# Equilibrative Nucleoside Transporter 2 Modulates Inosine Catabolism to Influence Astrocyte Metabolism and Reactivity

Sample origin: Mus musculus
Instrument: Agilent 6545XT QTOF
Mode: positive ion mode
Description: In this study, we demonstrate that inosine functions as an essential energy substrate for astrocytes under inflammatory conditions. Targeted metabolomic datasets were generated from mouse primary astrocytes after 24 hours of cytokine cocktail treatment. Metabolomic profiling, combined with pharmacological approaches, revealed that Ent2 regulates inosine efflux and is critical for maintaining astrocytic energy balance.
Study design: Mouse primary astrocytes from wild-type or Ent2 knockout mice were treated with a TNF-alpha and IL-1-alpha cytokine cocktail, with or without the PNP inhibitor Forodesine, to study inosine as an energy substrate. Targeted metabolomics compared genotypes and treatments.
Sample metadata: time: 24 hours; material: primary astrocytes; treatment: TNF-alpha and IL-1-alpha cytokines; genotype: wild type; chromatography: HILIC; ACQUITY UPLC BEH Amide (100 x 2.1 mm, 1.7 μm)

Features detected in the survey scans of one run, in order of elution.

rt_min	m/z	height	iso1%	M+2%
7.10	142.142	4.7e2	-	-
7.11	107.086	3.1e2	-	-
7.11	179.128	3.0e2	-	-
7.12	140.126	3.6e2	-	-
7.13	152.070	3.4e2	-	-
7.13	155.070	3.4e2	-	-
7.13	111.080	5.0e2	-	-
7.14	227.186	3.8e2	-	-
7.14	212.094	3.5e2	-	-
7.14	180.998	3.1e2	-	-
7.14	790.065	3.1e2	-	-
7.15	790.156	4.5e2	-	-
7.15	153.091	3.7e2	-	-
7.16	230.131	3.6e2	-	-
7.16	105.953	3.0e2	-	-
7.17	196.877	2.9e2	-	-
7.18	726.363	7.4e2	-	-
7.18	847.255	6.7e2	-	-
7.18	726.221	5.6e2	-	-
7.18	726.794	5.4e2	-	-
7.19	726.506	8.4e2	-	-
7.19	142.031	6.3e2	-	-
7.19	244.147	5.5e2	-	-
7.19	291.184	4.9e2	-	-
7.19	132.076	3.7e2	-	-
7.19	251.981	3.7e2	-	-
7.19	137.097	3.5e2	-	-
7.20	110.096	9.5e2	-	-
7.20	726.650	5.4e2	-	-
7.20	847.086	4.5e2	116	-
7.20	164.929	2.8e2	-	-
7.21	172.181	4.1e2	-	-
7.22	239.113	5.3e2	-	-
7.22	789.974	4.5e2	-	-
7.23	263.170	5.3e2	-	-
7.23	158.117	3.9e2	-	-
7.24	125.071	3.2e2	-	-
7.24	129.101	2.7e2	-	-
7.26	101.060	5.2e2	-	-
7.28	159.168	1.0e3	-	-
7.28	123.054	3.3e2	-	-
7.31	130.159	4.7e2	-	-
7.31	79.054	4.1e2	-	-
7.32	105.953	3.0e2	-	-
7.33	111.044	3.2e2	-	-
7.33	128.070	3.0e2	-	-
7.33	77.038	5.5e2	-	-
7.35	127.074	3.9e2	-	-
7.35	155.069	3.0e2	-	-
7.36	108.080	2.9e2	-	-
7.37	370.252	4.5e2	-	-
7.39	153.091	4.4e2	-	-
7.40	194.117	9.4e2	-	-
7.40	109.064	3.7e2	-	-
7.40	90.110	3.2e2	-	-
7.41	100.076	3.8e2	-	-
7.43	618.199	7.6e2	-	-
7.43	132.076	3.0e2	-	-
7.43	706.081	1.2e3	-	-
7.44	823.594	9.4e2	76	-
7.44	706.368	9.0e2	-	-
7.44	823.426	6.1e2	134	-
7.44	706.511	4.8e2	-	-
7.44	988.512	4.4e2	-	-
7.45	617.949	1.1e3	-	-
7.45	705.938	1.1e3	-	-
7.45	706.224	1.0e3	-	-
7.45	988.311	7.6e2	-	-
7.45	988.109	7.4e2	-	-
7.45	617.822	6.3e2	71	-
7.45	987.909	4.1e2	-	-
7.45	212.094	4.1e2	-	-
7.46	618.073	8.3e2	-	-
7.46	55.054	4.0e2	-	-
7.46	112.076	2.9e2	-	-
7.47	139.075	3.0e2	-	-
7.48	140.126	3.5e2	-	-
7.48	180.904	3.4e2	-	-
7.49	104.071	9.9e2	-	-
7.49	84.045	2.5e2	-	-
7.50	299.207	3.5e2	-	-
7.50	127.074	3.2e2	-	-
7.51	437.096	3.8e2	-	-
7.52	109.076	4.8e2	-	-
7.52	105.953	3.6e2	-	-
7.52	123.054	3.1e2	-	-
7.54	399.346	3.7e2	-	-
7.55	139.075	3.6e2	-	-
7.55	250.986	3.6e2	-	-
7.55	108.080	2.9e2	-	-
7.56	137.096	2.6e2	-	-
7.58	235.060	3.8e2	-	-
7.58	733.498	3.3e2	-	-
7.59	834.245	1.1e3	144	-
7.59	715.643	1.1e3	-	-
7.59	1029.893	1.0e3	-	-
7.59	1005.894	9.9e2	-	-
7.59	736.214	8.7e2	-	-
7.59	712.787	8.0e2	51	-
7.59	840.916	7.1e2	169	-
7.59	1009.297	6.1e2	-	-
7.59	715.068	5.8e2	-	-
7.59	844.748	4.9e2	117	-
7.59	1013.895	4.6e2	-	-
7.59	1013.092	4.2e2	-	-
7.59	720.786	3.6e2	-	-
7.59	1005.090	3.0e2	-	-
7.60	713.504	1.3e3	-	-
7.60	1005.491	1.3e3	-	-
7.60	1005.693	1.2e3	-	-
7.60	721.217	1.2e3	-	-
7.60	841.083	1.1e3	85	-
7.60	735.928	1.1e3	-	-
7.60	858.246	1.0e3	142	-
7.60	720.931	1.0e3	-	-
7.60	1030.094	9.1e2	-	-
7.60	623.941	8.9e2	84	-
7.60	831.417	8.7e2	-	-
7.60	624.317	8.6e2	-	-
7.60	1030.293	7.9e2	-	-
7.60	1000.692	7.6e2	-	-
7.60	1029.693	7.0e2	-	-
7.60	1247.118	5.9e2	-	-
7.60	1009.095	5.7e2	-	-
7.60	1014.297	5.5e2	-	-
7.60	1030.491	5.4e2	-	-
7.60	1241.124	5.4e2	-	-
7.60	730.939	5.0e2	-	-
7.60	1034.692	4.9e2	-	-
7.60	838.247	4.9e2	-	-
7.60	1013.296	4.7e2	-	-
7.60	1014.097	4.6e2	-	-
7.60	724.646	4.5e2	-	-
7.60	1009.695	4.5e2	-	-
7.60	735.640	4.2e2	-	-
7.60	725.074	4.2e2	-	-
7.60	626.938	4.1e2	-	-
7.60	623.816	3.8e2	-	-
7.60	1246.869	3.4e2	166	-
7.60	857.469	3.1e2	-	-
7.60	747.068	3.0e2	-	-
7.60	1034.490	2.9e2	-	-
7.61	624.192	1.2e3	-	-
7.61	721.361	1.1e3	-	-
7.61	715.212	1.0e3	52	-
7.61	621.944	1.0e3	-	-
7.61	713.647	8.1e2	-	-
7.61	721.502	8.0e2	-	-
7.61	1005.293	8.0e2	52	-
7.61	724.789	7.5e2	-	-
7.61	735.784	7.4e2	-	-
7.61	715.785	7.2e2	-	-
7.61	718.641	6.4e2	-	-
7.61	721.644	5.9e2	-	-
7.61	834.078	5.8e2	-	-
7.61	724.503	5.5e2	-	-
7.61	82.914	5.4e2	-	-
7.61	858.081	5.3e2	217	-
7.61	716.072	5.2e2	-	-
7.61	1014.499	5.1e2	-	-
7.61	845.249	4.8e2	98	-
7.61	838.081	4.7e2	97	-
7.61	736.357	4.7e2	-	-
7.61	862.581	4.6e2	117	-
7.61	724.931	4.6e2	-	-
7.61	718.495	4.5e2	-	-
7.61	1009.497	4.4e2	-	-
7.61	1013.696	4.4e2	-	-
7.61	1247.620	4.3e2	-	-
7.61	1034.890	3.7e2	-	-
7.61	871.405	3.1e2	-	-
7.62	736.070	1.0e3	-	-
7.62	1006.095	6.8e2	-	-
7.62	1013.495	4.6e2	-	-
7.62	718.785	3.7e2	-	-
7.63	359.123	4.5e2	-	-
7.63	375.097	4.3e2	-	-
7.65	955.072	3.6e2	-	-
7.66	130.159	4.3e2	-	-
7.67	172.181	3.4e2	-	-
7.67	122.096	2.6e2	-	-
7.67	153.138	4.2e2	-	-
7.68	144.102	3.6e2	-	-
7.69	116.071	3.5e2	-	-
7.70	55.054	5.7e2	-	-
7.70	108.080	3.1e2	-	-
7.71	830.754	7.8e2	78	-
7.71	712.790	4.0e2	-	-
7.71	997.103	3.6e2	-	-
7.71	996.700	3.5e2	-	-
7.72	712.362	1.2e3	-	-
7.72	712.220	1.2e3	-	-
7.72	712.648	5.5e2	-	-
7.72	830.585	4.9e2	144	-
7.72	180.904	2.6e2	-	-
7.72	712.506	1.0e3	-	-
7.72	712.075	8.2e2	-	-
7.72	623.443	6.2e2	-	-
7.72	99.099	5.1e2	-	-
7.72	711.934	4.8e2	-	-
7.72	156.148	4.0e2	-	-
7.72	218.185	4.0e2	-	-
7.72	107.086	2.8e2	-	-
7.73	128.126	4.3e2	-	-
7.73	210.196	2.5e2	-	-
7.74	623.570	3.3e2	-	-
7.77	172.181	3.1e2	-	-
7.80	153.138	4.1e2	-	-
7.82	113.060	5.0e2	-	-
7.82	180.904	3.3e2	-	-
7.82	94.065	2.8e2	-	-
7.82	429.239	2.6e2	-	-
7.82	113.115	2.6e2	-	-
7.83	176.875	2.6e2	-	-
7.84	125.071	3.7e2	-	-
7.84	153.091	2.8e2	-	-
7.86	139.075	3.4e2	-	-
7.86	180.998	3.3e2	-	-
7.87	399.346	3.2e2	-	-
7.87	140.126	2.8e2	-	-
7.89	156.147	2.9e2	-	-
7.90	152.070	2.7e2	-	-
7.92	144.102	2.8e2	-	-
7.92	109.064	4.5e2	-	-
7.92	281.048	3.9e2	-	-
7.93	1074.456	4.0e2	-	-
7.94	73.085	5.0e2	-	-
7.94	122.096	3.9e2	-	-
7.94	90.110	2.9e2	-	-
7.95	714.977	7.1e2	-	-
7.97	375.097	3.5e2	-	-
7.97	137.096	3.3e2	-	-
7.98	957.294	5.0e2	-	-
7.98	155.069	3.4e2	-	-
7.98	180.998	3.1e2	-	-
7.98	84.045	3.0e2	-	-
7.99	1224.380	3.9e2	-	-
8.00	359.123	3.3e2	-	-
8.00	1074.082	3.1e2	-	-
8.01	714.475	7.0e2	-	-
8.01	225.131	6.3e2	-	-
8.01	156.148	3.7e2	-	-
8.02	957.406	3.9e2	-	-
8.02	127.074	3.6e2	-	-
8.03	128.126	3.8e2	-	-
8.03	125.071	3.0e2	-	-
8.04	1071.584	1.2e3	-	-
8.04	714.894	1.0e3	-	-
8.04	954.851	8.6e2	-	-
8.04	857.770	6.6e2	-	-
8.05	251.982	2.6e2	-	-
8.06	956.737	4.8e2	-	-
8.06	783.337	3.7e2	-	-
8.07	715.059	3.7e2	-	-
8.07	1072.087	3.0e2	-	-
8.07	780.066	4.3e2	-	-
8.07	375.097	3.1e2	-	-
8.07	155.070	2.8e2	-	-
8.08	857.570	1.2e3	-	-
8.08	1071.709	9.2e2	-	-
8.08	1074.458	4.7e2	-	-
8.08	859.768	3.8e2	-	-
8.08	783.058	3.6e2	-	-
8.08	122.096	2.5e2	-	-
8.09	1071.459	1.2e3	-	-
8.09	955.298	7.7e2	-	-
8.09	954.741	7.2e2	-	-
8.09	953.188	5.4e2	-	-
8.09	1071.960	5.1e2	-	-
8.09	1074.207	4.6e2	-	-
8.09	121.101	4.6e2	-	-
8.09	714.391	3.9e2	-	-
8.09	956.625	3.6e2	-	-
8.09	716.392	3.1e2	-	-
8.10	781.791	6.1e2	-	-
8.10	716.559	5.2e2	-	-
8.10	857.871	4.2e2	-	-
8.10	1224.522	4.1e2	-	-
8.10	957.183	4.0e2	-	-
8.11	857.470	1.3e3	-	-
8.11	1071.333	8.7e2	96	-
8.11	781.970	3.8e2	-	-
8.12	1071.208	5.9e2	-	-
8.12	955.408	5.5e2	-	-
8.12	781.334	5.1e2	-	-
8.12	1074.080	5.0e2	-	-
8.12	1074.332	4.4e2	-	-
8.12	955.520	4.4e2	-	-
8.12	956.960	4.3e2	-	-
8.12	859.568	3.4e2	-	-
8.12	954.631	2.8e2	-	-
8.12	952.966	1.3e3	-	-
8.12	714.560	1.2e3	-	-
8.12	953.297	4.1e2	-	-
8.12	859.867	2.9e2	-	-
8.13	781.700	7.2e2	-	-
8.13	857.170	6.9e2	-	-
8.13	859.466	3.8e2	-	-
8.13	152.070	3.1e2	-	-
8.14	857.370	1.2e3	-	-
8.14	857.270	1.0e3	-	-
8.14	781.516	9.0e2	-	-
8.14	139.075	3.9e2	-	-
8.14	819.047	3.8e2	-	-
8.14	783.242	2.4e2	-	-
8.15	909.941	5.6e2	-	-
8.15	659.749	4.4e2	-	-
8.15	959.290	3.6e2	-	-
8.16	955.186	9.4e2	-	-
8.16	956.512	3.6e2	-	-
8.17	954.963	1.2e3	-	-
8.17	779.883	1.0e3	-	-
8.17	953.078	8.5e2	-	-
8.17	909.715	4.2e2	156	-
8.17	1224.665	4.1e2	-	-
8.17	1072.085	3.7e2	-	-
8.17	779.245	9.4e2	-	-
8.17	399.346	4.1e2	-	-
8.17	100.076	3.7e2	-	-
8.17	957.516	3.6e2	-	-
8.18	957.070	4.4e2	-	-
8.19	952.186	7.2e2	-	-
8.19	859.667	5.3e2	-	-
8.19	715.062	4.2e2	-	-
8.19	819.246	3.8e2	-	-
8.19	957.403	3.0e2	-	-
8.20	857.670	8.7e2	-	-
8.20	781.609	7.6e2	-	-
8.20	956.849	4.9e2	-	-
8.20	909.828	4.1e2	117	-
8.20	127.075	3.5e2	-	-
8.21	779.974	7.1e2	-	-
8.21	153.091	3.5e2	-	-
8.22	781.425	6.2e2	-	-
8.22	716.475	4.9e2	-	-
8.22	79.054	3.4e2	-	-
8.22	955.074	1.0e3	-	-
8.23	184.073	3.8e2	-	-
8.24	55.054	4.1e2	-	-
8.24	128.125	2.5e2	-	-
8.25	109.101	4.8e2	-	-
8.25	137.097	3.0e2	-	-
8.25	116.071	2.9e2	-	-
8.26	109.064	3.4e2	-	-
8.26	859.466	2.6e2	-	-
8.26	135.044	2.6e2	-	-
8.27	205.034	3.0e2	-	-
8.28	156.148	3.6e2	-	-
8.29	142.142	4.3e2	-	-
8.29	99.099	3.9e2	-	-
8.29	122.096	3.0e2	-	-
8.30	315.238	3.3e2	-	-
8.30	304.898	3.3e2	-	-
8.33	115.076	5.4e2	-	-
8.33	155.070	3.0e2	-	-
8.34	128.126	3.0e2	-	-
8.35	111.080	6.0e2	-	-
8.35	139.075	3.1e2	-	-
8.36	165.053	3.2e2	-	-
8.36	140.126	3.2e2	-	-
8.37	90.110	3.9e2	-	-
8.39	421.327	2.5e2	-	-
8.40	142.142	3.4e2	-	-
8.42	156.148	2.6e2	-	-
8.42	121.064	2.4e2	-	-
8.43	128.070	2.8e2	-	-
8.44	155.070	2.8e2	-	-
8.45	130.159	3.9e2	-	-
8.48	827.017	4.8e2	-	-
8.48	125.071	3.5e2	-	-
8.48	122.096	2.7e2	-	-
8.50	111.044	2.6e2	-	-
8.51	399.346	3.4e2	-	-
8.51	128.126	3.2e2	-	-
8.52	902.290	2.4e2	-	-
8.52	421.328	3.6e2	-	-
8.52	251.981	2.8e2	-	-
8.53	902.109	4.4e2	-	-
8.53	111.080	4.1e2	-	-
8.53	143.154	3.9e2	-	-
8.54	902.019	6.1e2	-	-
8.54	205.035	2.9e2	-	-
8.54	116.071	2.8e2	-	-
8.55	153.091	3.9e2	-	-
8.56	763.324	4.2e2	-	-
8.57	901.927	5.1e2	-	-
8.57	763.476	3.0e2	-	-
8.58	901.836	4.7e2	-	-
8.58	165.054	2.9e2	-	-
8.59	991.919	4.6e2	-	-
8.59	708.874	3.8e2	-	-
8.59	375.097	3.0e2	-	-
8.59	139.075	2.9e2	-	-
8.60	250.986	3.6e2	-	-
8.61	156.961	3.9e2	-	-
8.61	991.818	3.7e2	-	-
8.61	127.074	3.6e2	-	-
8.61	827.100	3.1e2	-	-
8.62	992.119	6.2e2	-	-
8.62	99.099	3.9e2	-	-
